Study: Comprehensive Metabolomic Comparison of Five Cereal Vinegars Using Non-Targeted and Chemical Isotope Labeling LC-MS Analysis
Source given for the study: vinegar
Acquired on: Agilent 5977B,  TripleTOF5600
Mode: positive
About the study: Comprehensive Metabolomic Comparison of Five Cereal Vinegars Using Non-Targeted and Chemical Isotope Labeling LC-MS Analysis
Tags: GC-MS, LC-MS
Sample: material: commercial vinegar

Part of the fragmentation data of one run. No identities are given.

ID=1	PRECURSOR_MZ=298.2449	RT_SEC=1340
109.107 / 0.10, 140.925 / 0.08, 163.971 / 0.07, 179.998 / 0.17, 191.009 / 0.09
192.001 / 0.21, 206.009 / 0.19, 207.031 / 0.14, 208.029 / 0.27, 209.054 / 0.06
249.000 / 0.06, 249.987 / 0.76, 266.017 / 0.50, 282.050 / 1.00
//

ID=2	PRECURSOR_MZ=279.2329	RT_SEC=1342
57.072 / 0.02, 65.041 / 0.06, 93.032 / 0.05, 121.028 / 0.11, 149.022 / 1.00
173.051 / 0.04, 201.047 / 0.14
//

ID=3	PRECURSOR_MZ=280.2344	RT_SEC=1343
57.068 / 0.03, 65.043 / 0.11, 67.052 / 0.08, 77.042 / 0.03, 93.034 / 0.04
94.037 / 0.04, 121.025 / 0.11, 122.035 / 0.02, 149.023 / 1.00, 150.026 / 0.73
156.894 / 0.03, 201.049 / 0.06, 202.050 / 0.08, 202.067 / 0.05
//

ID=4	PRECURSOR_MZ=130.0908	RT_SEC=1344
50.015 / 0.07, 50.022 / 0.08, 51.028 / 0.66, 56.051 / 0.37, 56.973 / 0.04
60.988 / 0.63, 71.933 / 0.61, 72.938 / 0.30, 77.040 / 1.00, 77.050 / 0.13
84.047 / 0.44, 84.085 / 0.22, 88.951 / 0.04, 103.052 / 0.24
//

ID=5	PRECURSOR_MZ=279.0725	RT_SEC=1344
57.072 / 0.02, 65.041 / 0.04, 93.037 / 0.03, 121.028 / 0.11, 149.024 / 1.00
173.051 / 0.02, 201.046 / 0.16
//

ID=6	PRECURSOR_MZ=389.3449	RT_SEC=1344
73.051 / 0.35, 81.074 / 0.02, 129.052 / 0.09, 129.061 / 0.03, 153.130 / 0.07
207.029 / 0.23, 249.989 / 0.04, 267.000 / 0.13, 267.996 / 0.93, 276.207 / 0.09
356.066 / 1.00, 372.096 / 0.21, 372.117 / 0.05
//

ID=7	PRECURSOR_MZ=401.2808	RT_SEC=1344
149.096 / 0.03, 187.148 / 0.14, 276.093 / 0.12, 283.151 / 0.13, 293.091 / 0.17
295.229 / 0.04, 325.101 / 0.13, 401.282 / 1.00
//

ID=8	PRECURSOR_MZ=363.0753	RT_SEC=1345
56.970 / 0.07, 266.147 / 1.00
//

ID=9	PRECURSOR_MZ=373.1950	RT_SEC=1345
73.050 / 0.40, 75.054 / 0.16, 135.015 / 0.07, 165.090 / 0.07, 224.933 / 0.13
250.973 / 0.13, 250.992 / 0.07, 252.951 / 0.16, 252.964 / 0.31, 267.000 / 0.45
267.998 / 0.25, 268.996 / 1.00, 283.043 / 0.44, 357.066 / 0.34
//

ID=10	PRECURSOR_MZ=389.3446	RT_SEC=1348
73.052 / 0.31, 207.026 / 0.15, 223.928 / 0.14, 250.973 / 0.14, 251.958 / 0.07
266.044 / 0.05, 267.002 / 0.50, 267.982 / 0.10, 267.996 / 0.07, 268.009 / 0.20
290.259 / 0.42, 356.043 / 0.23, 356.067 / 1.00, 372.111 / 0.18
//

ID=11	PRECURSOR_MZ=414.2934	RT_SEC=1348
67.058 / 0.05, 72.083 / 0.28, 72.089 / 0.05, 86.095 / 0.11, 128.112 / 0.14
160.135 / 1.00, 305.183 / 0.32, 368.182 / 0.12
//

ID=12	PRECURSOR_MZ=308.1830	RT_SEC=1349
57.073 / 0.10, 59.054 / 0.05, 70.075 / 0.22, 77.039 / 0.06, 78.040 / 0.18
81.071 / 0.30, 93.072 / 1.00, 94.067 / 0.13, 95.051 / 0.13, 108.092 / 0.21
195.102 / 0.19
//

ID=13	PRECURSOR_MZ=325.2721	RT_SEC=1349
69.076 / 0.85, 77.037 / 0.26, 77.044 / 0.13, 93.070 / 0.28, 95.048 / 1.00
128.062 / 0.50
//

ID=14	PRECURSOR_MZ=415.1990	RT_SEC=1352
97.001 / 0.04, 223.086 / 0.04, 223.103 / 0.04, 225.074 / 0.04, 225.084 / 0.07
237.076 / 0.28, 251.084 / 0.07, 251.101 / 0.25, 291.159 / 0.07, 333.155 / 0.07
333.182 / 0.12, 351.181 / 0.39, 351.200 / 0.14, 369.193 / 1.00
//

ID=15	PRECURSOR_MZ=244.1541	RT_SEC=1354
57.073 / 0.56, 69.069 / 0.09, 85.064 / 0.18, 86.098 / 1.00, 105.066 / 0.03
132.102 / 0.15, 156.986 / 0.07
//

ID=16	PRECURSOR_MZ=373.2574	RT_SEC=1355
73.048 / 0.30, 147.067 / 0.11, 149.047 / 0.08, 205.012 / 0.09, 243.059 / 0.08
250.981 / 0.24, 252.971 / 0.53, 266.991 / 0.17, 267.007 / 0.17, 267.981 / 0.11
268.997 / 1.00, 281.063 / 0.18, 283.054 / 0.09, 357.068 / 0.30
//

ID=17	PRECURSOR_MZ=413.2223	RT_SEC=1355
137.031 / 0.04, 225.116 / 0.05, 255.088 / 0.07, 301.139 / 0.17, 305.168 / 0.04
335.185 / 0.38, 335.199 / 0.24, 353.196 / 1.00, 353.232 / 0.06, 367.130 / 0.06
367.171 / 0.05, 367.192 / 0.12, 395.204 / 0.15, 395.216 / 0.04
//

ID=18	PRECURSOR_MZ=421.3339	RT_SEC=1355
176.997 / 0.07, 225.011 / 0.12, 225.025 / 0.25, 227.029 / 0.33, 239.037 / 0.32
253.041 / 0.09, 257.060 / 0.18, 349.158 / 0.36, 358.243 / 0.10, 358.267 / 0.10
361.120 / 0.16, 362.146 / 0.10, 367.153 / 1.00, 385.159 / 0.27
//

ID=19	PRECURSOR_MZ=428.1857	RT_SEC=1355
81.073 / 0.17, 229.037 / 0.19, 255.072 / 0.31, 281.076 / 0.18, 282.084 / 0.41
295.078 / 0.19, 295.101 / 0.14, 296.100 / 0.14, 322.178 / 0.20, 336.150 / 0.23
350.150 / 0.36, 351.164 / 0.15, 368.156 / 1.00, 387.175 / 0.22
//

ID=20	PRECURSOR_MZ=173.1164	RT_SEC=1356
55.059 / 0.05, 56.040 / 0.04, 62.984 / 0.11, 67.055 / 0.26, 71.062 / 0.41
72.940 / 0.06, 76.022 / 0.22, 88.014 / 0.38, 89.938 / 0.14, 90.905 / 1.00
90.978 / 0.07, 91.057 / 0.07, 128.950 / 0.06, 131.930 / 0.33
//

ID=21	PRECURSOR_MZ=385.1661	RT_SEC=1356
128.970 / 0.10, 138.990 / 0.13, 189.002 / 0.12, 195.044 / 0.37, 211.039 / 0.16
225.012 / 0.13, 227.036 / 1.00, 237.028 / 0.10, 241.008 / 0.21, 257.050 / 0.12
297.126 / 0.11, 349.144 / 0.46, 367.162 / 0.13, 385.164 / 0.13
//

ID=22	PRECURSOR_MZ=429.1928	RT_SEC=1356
197.007 / 0.09, 227.031 / 0.09, 295.140 / 0.08, 339.160 / 0.11, 347.152 / 0.11
349.157 / 0.09, 351.166 / 0.29, 351.179 / 0.63, 369.160 / 0.41, 369.187 / 1.00
384.131 / 0.09, 387.195 / 0.12, 411.175 / 0.25, 411.197 / 0.16
//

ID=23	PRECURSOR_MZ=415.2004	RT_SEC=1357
165.022 / 0.03, 181.055 / 0.05, 193.053 / 0.03, 211.063 / 0.32, 225.086 / 0.03
229.070 / 0.06, 239.058 / 0.03, 240.069 / 0.07, 291.146 / 0.03, 333.171 / 0.17
351.182 / 0.14, 368.023 / 0.04, 369.192 / 1.00, 387.218 / 0.04
//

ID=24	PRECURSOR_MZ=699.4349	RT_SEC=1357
211.062 / 0.16, 333.171 / 0.11, 351.184 / 0.06, 351.204 / 0.03, 353.214 / 0.02
353.241 / 0.02, 369.194 / 1.00
//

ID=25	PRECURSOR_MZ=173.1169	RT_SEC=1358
55.057 / 0.25, 55.939 / 0.19, 62.986 / 0.17, 65.041 / 0.03, 67.056 / 0.22
70.055 / 0.05, 72.941 / 0.13, 76.022 / 0.08, 81.071 / 0.07, 88.013 / 0.09
90.904 / 1.00, 103.035 / 0.19, 131.932 / 0.53, 132.014 / 0.11
//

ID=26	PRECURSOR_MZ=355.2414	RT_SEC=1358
68.048 / 0.01, 69.072 / 0.02, 73.044 / 0.02, 81.073 / 0.01, 135.087 / 0.01
178.964 / 0.10, 192.982 / 0.02, 250.977 / 0.02, 254.856 / 0.08, 266.995 / 0.20
267.010 / 0.10, 355.241 / 1.00
//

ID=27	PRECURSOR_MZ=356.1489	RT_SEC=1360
73.043 / 0.09, 133.061 / 0.09, 161.057 / 0.10, 165.068 / 0.10, 189.056 / 0.10
197.088 / 0.26, 235.078 / 0.08, 237.057 / 0.17, 251.074 / 0.16, 253.083 / 1.00
267.990 / 0.12, 268.009 / 0.12, 309.054 / 0.13, 310.291 / 0.13
//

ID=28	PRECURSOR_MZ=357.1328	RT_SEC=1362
176.058 / 0.25, 194.070 / 0.46, 205.067 / 0.40, 209.093 / 0.30, 221.059 / 0.42
222.071 / 0.49, 234.061 / 0.32, 237.083 / 0.36, 239.056 / 0.33, 265.073 / 0.21
265.092 / 0.44, 293.077 / 1.00, 295.062 / 0.28, 297.117 / 0.24
//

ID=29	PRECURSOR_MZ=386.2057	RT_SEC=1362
135.090 / 0.20, 151.088 / 0.19, 192.090 / 0.11, 193.129 / 0.05, 193.141 / 0.05
221.128 / 1.00, 341.099 / 0.28
//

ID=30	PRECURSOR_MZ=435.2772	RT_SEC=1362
67.060 / 0.06, 161.132 / 0.28, 279.233 / 1.00, 297.247 / 0.26, 417.182 / 0.31
//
